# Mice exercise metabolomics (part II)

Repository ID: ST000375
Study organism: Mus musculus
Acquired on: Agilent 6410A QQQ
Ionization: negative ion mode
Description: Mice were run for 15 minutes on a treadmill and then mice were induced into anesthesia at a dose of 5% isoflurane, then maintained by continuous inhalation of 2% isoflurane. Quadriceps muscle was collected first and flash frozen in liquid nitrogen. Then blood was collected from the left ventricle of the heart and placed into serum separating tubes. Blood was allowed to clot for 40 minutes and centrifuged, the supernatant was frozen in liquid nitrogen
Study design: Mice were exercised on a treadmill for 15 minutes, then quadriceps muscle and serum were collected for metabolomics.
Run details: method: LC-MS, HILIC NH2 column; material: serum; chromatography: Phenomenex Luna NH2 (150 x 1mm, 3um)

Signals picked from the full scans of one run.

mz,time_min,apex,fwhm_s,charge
330.923,31.24,1.7e3,87,-
197.812,31.24,1.4e3,44,-
235.186,31.28,1.3e3,82,-
271.089,31.28,1.2e3,37,-
284.272,31.29,1.0e3,56,-
211.935,31.29,8.7e2,59,-
316.070,31.29,8.2e2,29,-
418.080,31.31,7.3e2,90,-
262.070,31.31,7.2e2,14,-
232.996,31.33,1.1e3,8,-
487.292,31.33,8.6e2,82,-
121.035,31.33,8.2e2,8,-
285.052,31.36,8.2e2,17,-
352.863,31.38,7.1e2,22,-
180.995,31.39,8.2e2,28,-
211.065,31.39,7.8e2,18,-
257.823,31.43,1.1e3,110,-
173.959,31.43,9.4e2,7,-
214.917,31.43,9.2e2,62,-
250.044,31.48,7.7e2,22,-
234.925,31.49,1.9e3,20,-
365.033,31.49,8.3e2,43,-
256.237,31.51,1.6e3,14,-
330.976,31.53,9.4e2,14,-
285.050,31.53,8.9e2,8,-
136.894,31.53,8.2e2,41,-
253.022,31.53,7.9e2,7,-
262.070,31.53,7.6e2,19,-
261.136,31.53,7.1e2,20,-
196.905,31.56,8.4e2,7,-
199.172,31.58,1.1e3,29,-
115.080,31.59,1.6e3,60,-
250.982,31.59,9.9e2,30,-
230.988,31.59,9.1e2,13,-
174.062,31.59,7.5e2,62,-
232.997,31.61,1.3e3,7,-
170.837,31.61,8.2e2,45,-
311.913,31.61,7.1e2,106,-
271.160,31.61,7.0e2,12,-
209.071,31.63,1.4e3,34,-
345.091,31.63,1.1e3,24,-
174.961,31.64,1.0e3,4,-
257.928,31.66,1.0e3,20,-
214.920,31.66,9.2e2,13,-
314.913,31.68,8.0e2,7,-
136.939,31.69,1.5e3,60,-
248.047,31.71,1.9e3,34,-
225.083,31.71,8.8e2,35,-
331.109,31.71,8.2e2,26,-
277.127,31.73,7.1e2,10,-
287.916,31.74,1.2e3,8,-
141.019,31.74,8.1e2,22,-
121.032,31.76,1.1e3,19,-
330.976,31.76,7.7e2,8,-
256.240,31.79,1.8e3,22,-
195.815,31.79,1.2e3,69,-
329.097,31.81,1.1e3,77,-
316.067,31.81,8.6e2,22,-
174.065,31.83,8.2e2,7,-
180.996,31.83,7.2e2,7,-
694.958,31.84,9.9e2,47,-
130.999,31.84,7.6e2,12,-
171.142,31.86,1.9e3,50,-
494.971,31.86,7.5e2,78,-
345.095,31.88,1.1e3,15,-
225.085,31.89,7.9e2,9,-
250.986,31.91,9.3e2,19,-
327.022,31.94,1.0e3,108,-
271.159,31.94,9.4e2,6,-
253.019,31.94,8.5e2,31,-
289.910,31.94,8.3e2,6,-
129.096,31.96,1.1e3,38,-
314.912,31.96,9.0e2,23,-
195.040,31.98,1.0e3,15,-
326.033,31.98,9.8e2,4,-
286.108,31.98,8.7e2,54,-
275.112,31.98,7.1e2,4,-
339.038,31.99,1.7e3,181,-
331.105,31.99,8.6e2,26,-
330.977,31.99,7.9e2,8,-
265.151,32.01,1.3e3,41,-
241.220,32.01,1.0e3,32,-
199.174,32.01,8.6e2,23,-
345.092,32.03,1.2e3,9,-
271.090,32.03,1.1e3,28,-
121.035,32.03,8.8e2,6,-
337.903,32.03,7.3e2,37,-
130.996,32.04,9.9e2,18,-
310.904,32.04,8.8e2,22,-
174.960,32.06,1.4e3,27,-
180.995,32.06,1.0e3,8,-
314.908,32.08,9.4e2,58,-
1040.039,32.09,1.7e3,373,-
280.986,32.09,8.3e2,42,-
214.917,32.13,8.6e2,55,-
115.079,32.14,1.8e3,123,-
329.096,32.14,1.3e3,84,-
330.972,32.14,8.1e2,9,-
727.996,32.14,8.1e2,131,-
372.136,32.14,7.2e2,28,-
199.171,32.16,9.9e2,8,-
255.826,32.16,8.8e2,95,-
649.073,32.16,7.1e2,30,-
880.021,32.18,8.7e2,30,-
293.182,32.21,7.9e2,7,-
162.843,32.23,7.9e2,72,-
180.991,32.23,7.4e2,5,-
234.006,32.24,8.3e2,87,-
196.908,32.24,8.2e2,53,-
211.935,32.24,7.3e2,7,-
261.134,32.26,7.3e2,9,-
330.922,32.28,1.6e3,27,1
330.978,32.28,8.1e2,15,-
250.041,32.28,7.7e2,30,-
330.085,32.29,9.5e2,59,-
274.055,32.31,1.9e3,97,-
194.987,32.31,7.6e2,21,-
272.888,32.33,1.3e3,29,-
225.086,32.33,7.4e2,7,-
241.223,32.34,8.3e2,8,-
192.075,32.34,7.2e2,13,-
138.023,32.38,8.3e2,6,-
262.069,32.39,8.3e2,15,-
649.079,32.41,7.9e2,12,-
329.100,32.44,9.7e2,19,-
136.894,32.44,8.6e2,68,-
280.990,32.44,7.3e2,11,-
326.030,32.46,1.2e3,26,-
234.925,32.48,1.5e3,6,-
121.033,32.48,1.2e3,81,-
250.045,32.48,7.8e2,34,-
345.092,32.49,1.3e3,36,-
694.958,32.49,8.1e2,37,-
276.932,32.49,7.4e2,20,-
330.920,32.51,1.5e3,15,-
241.219,32.51,9.4e2,25,-
293.179,32.51,7.9e2,45,-
705.994,32.53,8.9e2,187,-
331.106,32.54,8.4e2,16,-
286.106,32.54,8.1e2,24,-
330.088,32.54,8.0e2,34,-
160.845,32.54,7.4e2,36,-
209.072,32.56,1.6e3,83,-
174.959,32.56,1.1e3,29,-
289.909,32.56,7.6e2,21,-
339.035,32.58,1.5e3,11,-
174.062,32.58,7.1e2,47,-
195.040,32.59,1.1e3,7,-
275.110,32.59,1.0e3,38,-
241.218,32.63,9.7e2,10,-
313.913,32.63,7.2e2,25,-
347.095,32.63,7.0e2,15,-
259.926,32.66,7.7e2,27,-
253.018,32.68,9.6e2,12,-
135.973,32.68,9.5e2,13,-
326.034,32.69,1.1e3,18,-
316.067,32.69,9.0e2,53,-
261.134,32.69,8.0e2,16,-
794.951,32.69,7.4e2,82,-
330.925,32.71,1.8e3,6,1
330.976,32.71,9.7e2,28,-
293.182,32.73,8.7e2,39,-
275.107,32.73,7.2e2,6,-
312.911,32.74,1.9e3,31,-
227.205,32.74,1.6e3,177,-
265.151,32.74,1.1e3,43,-
272.886,32.74,1.1e3,36,-
180.994,32.74,9.0e2,42,-
232.997,32.78,1.3e3,20,-
327.022,32.79,1.0e3,18,-
250.984,32.79,1.0e3,51,-
211.067,32.79,9.5e2,92,-
285.052,32.79,8.0e2,20,-
332.921,32.79,7.9e2,35,-
195.909,32.79,7.1e2,44,-
199.808,32.81,8.4e2,72,-
194.910,32.83,1.9e3,26,-
364.893,32.83,1.1e3,39,-
195.814,32.84,1.3e3,62,-
275.112,32.84,8.3e2,12,-
331.108,32.84,8.2e2,8,-
341.036,32.86,1.1e3,28,-
310.906,32.86,7.6e2,39,-
195.038,32.88,9.4e2,15,-
287.915,32.91,1.3e3,114,-
225.082,32.91,8.1e2,13,-
192.071,32.91,7.9e2,28,-
234.926,32.93,1.6e3,47,-
292.895,32.93,1.1e3,55,-
341.034,32.93,7.8e2,13,-
356.997,32.93,7.2e2,68,-
136.939,32.94,1.6e3,133,-
286.107,32.94,8.9e2,48,-
330.921,32.96,1.5e3,14,-
339.040,32.98,1.4e3,11,-
174.062,32.98,9.8e2,23,-
332.921,32.98,8.4e2,10,-
141.019,32.99,8.3e2,61,-
265.148,33.01,9.5e2,8,-
262.070,33.03,8.0e2,20,-
